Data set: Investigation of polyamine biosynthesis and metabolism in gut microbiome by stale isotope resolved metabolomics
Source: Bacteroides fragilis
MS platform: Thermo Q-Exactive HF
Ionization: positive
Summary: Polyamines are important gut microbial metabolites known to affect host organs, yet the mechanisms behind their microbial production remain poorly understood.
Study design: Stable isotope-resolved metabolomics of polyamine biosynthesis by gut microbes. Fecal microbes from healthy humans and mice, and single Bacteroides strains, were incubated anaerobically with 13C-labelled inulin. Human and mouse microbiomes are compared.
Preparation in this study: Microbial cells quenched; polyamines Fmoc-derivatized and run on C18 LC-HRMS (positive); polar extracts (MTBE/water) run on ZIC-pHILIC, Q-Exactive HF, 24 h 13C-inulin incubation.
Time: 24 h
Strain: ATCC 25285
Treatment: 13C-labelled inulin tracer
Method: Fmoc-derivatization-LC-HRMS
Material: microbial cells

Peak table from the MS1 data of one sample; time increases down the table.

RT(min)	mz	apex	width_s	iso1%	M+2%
9.50	737.2528	1.1e6	16	-	-
9.50	378.1702	1.0e6	4	-	-
9.51	507.1893	3.1e6	8	-	-
9.51	167.0128	1.5e6	19	-	-
9.51	97.9918	1.4e6	19	-	-
9.51	686.2501	1.3e6	6	47	-
9.51	413.1375	1.3e6	6	-	-
9.51	727.7568	1.0e6	8	-	-
9.51	717.2496	9.3e5	6	-	-
9.51	279.1592	8.2e5	10	-	-
9.52	388.2016	4.8e6	16	30	-
9.52	233.1286	3.9e6	8	-	-
9.52	771.7881	1.9e6	11	-	-
9.52	592.2119	1.9e6	9	78	-
9.52	286.2741	1.5e6	14	-	-
9.52	412.6355	1.3e6	19	-	-
9.52	566.6947	1.3e6	10	-	-
9.52	233.5615	1.1e6	9	-	-
9.52	773.2924	1.1e6	7	-	-
9.52	228.0562	1.1e6	16	-	-
9.52	582.2091	1.1e6	6	-	-
9.52	490.1816	9.7e5	5	-	-
9.52	481.0843	9.3e5	7	-	-
9.53	379.1330	5.0e6	12	53	-
9.53	548.7063	1.8e6	15	-	-
9.53	236.0344	1.8e6	12	-	-
9.54	207.5431	2.8e6	16	-	-
9.54	352.3208	1.2e6	10	-	-
9.54	454.1705	9.8e5	8	-	-
9.55	111.0394	5.4e6	18	-	-
9.55	211.1329	5.4e6	17	16	10
9.55	110.0203	3.1e6	21	-	-
9.55	389.1836	2.1e6	12	-	-
9.55	559.2103	2.1e6	11	-	-
9.56	550.2914	6.2e6	9	32	-
9.56	374.1363	4.2e6	8	21	-
9.56	154.9903	2.7e6	11	-	-
9.56	233.0598	2.5e6	10	-	-
9.56	125.9864	2.0e6	16	-	-
9.56	375.1678	1.8e6	10	29	-
9.56	467.1732	1.8e6	8	39	-
9.56	390.1101	1.7e6	8	-	-
9.56	369.1812	1.5e6	7	-	-
9.56	369.6321	1.1e6	9	-	-
9.56	529.1061	8.8e5	10	-	-
9.56	588.2471	8.2e5	6	-	-
9.56	139.9879	8.2e5	8	-	-
9.57	208.5622	6.6e6	17	-	-
9.57	268.2272	1.9e6	9	-	-
9.57	399.1702	1.3e6	10	-	-
9.57	304.8671	8.6e5	3	-	-
9.60	350.1498	2.0e6	9	29	-
9.60	123.0406	9.5e5	13	-	-
9.61	572.2733	3.6e6	9	39	-
9.61	348.1208	1.1e6	13	-	-
9.61	163.0391	8.6e5	12	-	-
9.61	799.7840	8.4e5	3	71	-
9.62	132.1019	6.2e6	2	-	-
9.62	393.6319	1.7e6	4	-	-
9.62	425.1054	1.6e6	7	-	-
9.62	766.7809	1.3e6	3	-	-
9.62	431.2307	8.8e5	7	-	-
9.62	84.0814	8.2e5	10	-	-
9.62	853.2927	8.1e5	4	-	-
9.63	586.7031	1.3e6	3	77	-
9.63	780.7782	1.2e6	3	90	-
9.63	553.1792	8.8e5	11	-	-
9.64	90.0555	2.3e6	7	-	-
9.64	304.8725	2.1e6	3	-	-
9.65	77.0394	1.2e6	5	-	-
9.65	408.1303	1.0e6	2	-	-
9.66	763.7863	9.5e5	6	-	-
9.66	852.7904	8.0e5	4	-	-
9.67	620.2065	1.6e6	8	87	-
9.67	179.0758	5.4e6	4	-	-
9.67	407.1278	4.8e6	4	47	-
9.67	149.0598	4.7e6	10	-	-
9.67	234.0676	4.5e6	5	33	-
9.67	797.2838	3.2e6	12	54	-
9.67	409.2487	2.3e6	10	-	-
9.67	833.2857	1.5e6	5	107	-
9.67	407.1874	1.1e6	9	-	-
9.67	342.1490	1.1e6	11	-	-
9.67	852.2586	1.1e6	12	-	-
9.67	467.1275	9.9e5	3	-	-
9.67	261.0322	8.5e5	6	-	-
9.67	243.0730	8.3e5	4	-	-
9.68	390.1604	8.3e6	9	-	-
9.68	390.1358	6.2e6	10	18	-
9.68	166.0781	5.0e6	9	-	-
9.68	600.7012	4.9e6	9	89	-
9.68	166.0930	3.4e6	8	-	-
9.68	121.0780	1.9e6	7	-	-
9.68	166.0970	1.8e6	7	-	-
9.68	165.4682	1.3e6	8	-	-
9.68	190.0863	1.3e6	4	-	-
9.68	166.7081	1.3e6	3	-	-
9.68	222.5595	1.2e6	6	-	-
9.68	786.7875	1.1e6	4	89	-
9.68	781.4502	1.0e6	3	-	-
9.68	419.1963	9.9e5	7	-	-
9.68	128.0049	9.5e5	4	-	-
9.68	442.0739	9.2e5	12	-	-
9.68	119.7008	8.9e5	5	-	-
9.68	83.0326	8.4e5	6	-	-
9.69	713.3220	8.3e6	12	-	-
9.69	813.7804	3.4e6	7	105	-
9.69	166.0757	1.4e6	9	-	-
9.69	86.1431	1.1e6	6	-	-
9.70	433.2122	2.6e6	9	32	-
9.70	192.0655	2.5e6	8	-	-
9.70	119.0732	1.4e6	10	-	-
9.70	410.2516	8.3e5	5	-	-
9.71	390.6374	3.8e6	10	-	-
9.71	107.0495	3.4e6	9	-	-
9.71	584.7125	2.2e6	9	-	-
9.71	829.2207	1.8e6	12	80	-
9.71	177.0700	1.7e6	8	-	-
9.71	128.0497	1.6e6	9	-	-
9.71	357.2788	1.6e6	10	-	-
9.72	131.0493	6.3e6	10	12	-
9.72	412.1425	5.1e6	8	-	-
9.72	304.8747	3.6e6	5	-	-
9.72	168.0933	2.3e6	8	-	-
9.72	308.1646	1.8e6	12	-	-
9.72	77.0395	1.7e6	6	-	-
9.72	132.0951	1.7e6	5	-	-
9.72	175.0868	1.5e6	10	-	-
9.72	86.0986	1.1e6	4	-	-
9.72	148.0758	1.0e6	9	-	-
9.73	453.2387	2.9e6	10	32	-
9.73	601.7048	2.5e6	10	-	-
9.73	214.5727	2.1e6	3	-	-
9.73	102.0469	1.4e6	12	-	-
9.73	419.1363	1.2e6	5	-	-
9.73	193.6747	9.3e5	13	-	-
9.74	179.0930	5.0e6	12	-	-
9.74	714.3251	4.2e6	11	33	-
9.74	178.0733	1.3e6	3	-	-
9.74	357.1793	1.3e6	10	-	-
9.74	82.3671	1.1e6	9	-	-
9.74	391.1632	1.1e6	7	-	-
9.74	780.4464	1.1e6	9	-	-
9.75	166.0733	1.8e6	9	-	-
9.75	176.0624	1.4e6	13	-	-
9.75	724.3596	1.4e6	7	-	-
9.75	815.2525	1.2e6	10	-	-
9.75	264.1748	9.3e5	9	-	-
9.75	165.9641	8.9e5	9	-	-
9.75	120.0906	8.5e5	6	-	-
9.75	210.0822	8.2e5	4	-	-
9.76	399.2279	7.0e6	10	30	-
9.76	450.2834	1.7e6	7	-	-
9.76	147.0635	1.2e6	9	-	-
9.76	78.5912	9.7e5	9	-	-
9.76	82.3685	8.5e5	11	-	-
9.77	144.9822	7.6e6	73	-	-
9.77	777.2787	5.8e6	16	-	-
9.77	165.0701	3.9e6	16	-	-
9.77	461.2073	2.9e6	9	29	-
9.77	178.3937	2.1e6	13	-	-
9.77	179.7814	2.0e6	9	-	-
9.77	344.1523	1.1e6	9	-	-
9.77	165.9385	9.5e5	8	-	-
9.77	131.6636	8.1e5	7	-	-
9.78	112.0760	5.0e6	11	-	-
9.78	398.1581	4.7e6	9	-	-
9.78	778.7869	2.3e6	8	-	-
9.78	796.7866	1.3e6	15	-	-
9.78	441.1809	8.9e5	7	-	-
9.78	707.2963	8.9e5	6	-	-
9.78	158.0813	4.9e6	14	-	-
9.78	744.8030	3.1e6	11	-	-
9.78	551.2290	1.4e6	4	-	-
9.78	225.5633	1.3e6	27	-	-
9.78	559.2299	1.1e6	16	-	-
9.78	473.2440	1.1e6	10	-	-
9.78	780.3967	1.1e6	8	-	-
9.78	222.1126	1.0e6	11	-	-
9.78	752.8028	9.7e5	3	-	-
9.78	620.7087	9.4e5	7	-	-
9.79	449.2799	5.0e6	8	-	-
9.79	761.7948	2.2e6	15	51	-
9.79	256.4442	8.7e5	6	-	-
9.79	78.5924	8.6e5	9	-	-
9.80	709.3390	4.6e6	8	28	-
9.80	761.2519	2.5e6	16	-	-
9.81	523.2118	1.1e6	25	-	-
9.81	797.7911	9.7e5	6	-	-
9.82	367.2019	7.7e6	2	19	10
9.82	314.3054	7.1e6	3	-	-
9.82	338.1388	6.4e6	2	-	-
9.82	719.3120	4.9e6	3	-	-
9.82	372.1261	2.2e6	3	-	-
9.82	300.2898	2.2e6	4	-	-
9.82	340.1546	2.0e6	3	-	-
9.82	133.0992	1.7e6	9	-	-
9.82	450.1506	1.6e6	3	-	-
9.82	189.0740	1.3e6	3	-	-
9.82	157.0972	8.8e5	12	-	-
